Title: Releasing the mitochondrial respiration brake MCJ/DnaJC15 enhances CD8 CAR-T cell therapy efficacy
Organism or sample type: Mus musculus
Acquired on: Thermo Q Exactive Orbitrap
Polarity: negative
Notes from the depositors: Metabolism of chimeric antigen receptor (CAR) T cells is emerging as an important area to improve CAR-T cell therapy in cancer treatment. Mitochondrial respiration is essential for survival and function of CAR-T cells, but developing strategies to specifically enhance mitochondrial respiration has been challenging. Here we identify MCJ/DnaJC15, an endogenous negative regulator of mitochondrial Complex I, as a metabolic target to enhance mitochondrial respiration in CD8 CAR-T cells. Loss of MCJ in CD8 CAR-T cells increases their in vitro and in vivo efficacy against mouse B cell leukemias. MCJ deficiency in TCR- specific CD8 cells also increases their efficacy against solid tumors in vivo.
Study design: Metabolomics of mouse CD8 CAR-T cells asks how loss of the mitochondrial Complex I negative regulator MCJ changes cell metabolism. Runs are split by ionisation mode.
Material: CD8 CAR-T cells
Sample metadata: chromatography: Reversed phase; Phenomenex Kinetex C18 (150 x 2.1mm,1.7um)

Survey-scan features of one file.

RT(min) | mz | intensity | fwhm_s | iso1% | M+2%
3.74 | 748.522 | 5.5e5 | 9 | - | -
3.74 | 750.539 | 4.9e5 | 8 | 38 | -
3.74 | 913.581 | 4.7e5 | 4 | - | -
3.74 | 329.270 | 4.6e5 | 3 | 27 | -
3.74 | 836.508 | 3.8e5 | 3 | 52 | -
3.74 | 794.498 | 3.7e5 | 2 | 43 | -
3.74 | 159.066 | 3.5e5 | 3 | - | -
3.74 | 698.513 | 3.5e5 | 3 | 59 | -
3.74 | 830.592 | 3.3e5 | 3 | 53 | -
3.74 | 777.556 | 2.9e5 | 10 | 69 | -
3.74 | 453.271 | 2.9e5 | 4 | - | -
3.74 | 101.024 | 2.8e5 | 4 | - | -
3.74 | 173.046 | 2.5e5 | 9 | - | -
3.74 | 766.539 | 2.4e5 | 4 | 54 | -
3.74 | 826.489 | 2.3e5 | 4 | 50 | -
3.74 | 870.514 | 2.1e5 | 4 | 47 | -
3.74 | 215.092 | 2.1e5 | 6 | - | -
3.74 | 117.056 | 2.0e5 | 3 | - | -
3.74 | 742.539 | 1.9e5 | 3 | 54 | -
3.74 | 826.560 | 1.9e5 | 3 | - | -
3.74 | 614.346 | 1.8e5 | 4 | - | -
3.74 | 700.530 | 1.6e5 | 2 | - | -
3.74 | 632.357 | 1.6e5 | 5 | - | -
3.74 | 612.261 | 1.6e5 | 2 | - | -
3.74 | 185.082 | 1.5e5 | 6 | - | -
3.74 | 588.331 | 1.4e5 | 2 | - | -
3.74 | 257.103 | 1.4e5 | 1 | - | -
3.74 | 240.081 | 1.4e5 | 5 | - | -
3.74 | 131.035 | 1.3e5 | 6 | - | -
3.74 | 229.108 | 1.3e5 | 6 | - | -
3.74 | 140.986 | 1.3e5 | 4 | - | -
3.74 | 560.336 | 1.2e5 | 4 | - | -
3.74 | 716.524 | 1.1e5 | 3 | - | -
3.74 | 243.124 | 1.1e5 | 6 | - | -
3.74 | 868.499 | 1.1e5 | 4 | - | -
3.74 | 199.098 | 9.6e4 | 4 | - | -
3.75 | 812.509 | 4.7e5 | 3 | 46 | -
3.75 | 722.513 | 4.0e5 | 3 | 45 | -
3.75 | 103.040 | 4.0e5 | 2 | - | -
3.75 | 726.545 | 3.6e5 | 3 | 49 | -
